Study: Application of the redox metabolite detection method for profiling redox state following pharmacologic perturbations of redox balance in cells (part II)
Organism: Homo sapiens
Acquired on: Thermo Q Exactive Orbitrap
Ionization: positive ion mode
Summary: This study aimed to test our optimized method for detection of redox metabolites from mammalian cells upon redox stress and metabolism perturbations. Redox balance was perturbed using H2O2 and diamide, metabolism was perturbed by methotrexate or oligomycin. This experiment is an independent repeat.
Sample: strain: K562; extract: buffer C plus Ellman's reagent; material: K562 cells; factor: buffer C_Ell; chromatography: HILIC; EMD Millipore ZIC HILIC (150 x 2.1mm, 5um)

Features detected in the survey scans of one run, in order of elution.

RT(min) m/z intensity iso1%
12.97 583.926 7.1e4 -
12.97 987.704 6.3e4 -
12.97 265.179 4.9e4 -
12.97 149.060 4.6e4 -
13.01 598.068 9.0e5 16
13.01 603.024 5.8e5 15
13.01 563.977 2.9e5 32
13.01 545.980 2.9e5 -
13.01 545.966 2.6e5 34
13.01 561.944 2.2e5 -
13.01 625.005 2.1e5 20
13.01 988.467 2.0e5 -
13.01 988.527 1.8e5 -
13.01 933.609 1.7e5 125
13.01 581.041 1.6e5 23
13.01 988.941 1.6e5 -
13.01 988.822 1.4e5 -
13.01 934.054 1.3e5 -
13.01 643.943 1.2e5 -
13.01 586.994 1.2e5 -
13.01 567.962 1.1e5 -
13.01 884.580 1.0e5 -
13.01 665.926 7.3e4 -
13.01 562.993 6.0e4 -
13.01 259.021 5.5e4 -
13.01 250.038 5.5e4 -
13.01 319.161 5.5e4 -
13.01 318.967 5.0e4 -
13.04 422.036 2.8e5 -
13.04 933.720 2.4e5 -
13.04 988.704 2.3e5 -
13.04 933.888 1.5e5 -
13.04 988.351 1.3e5 -
13.04 884.630 1.2e5 -
13.04 934.110 1.1e5 -
13.08 152.056 1.1e5 -
13.08 526.002 7.7e4 -
13.08 358.233 7.0e4 -
13.08 225.196 4.7e4 -
13.11 779.881 9.5e4 -
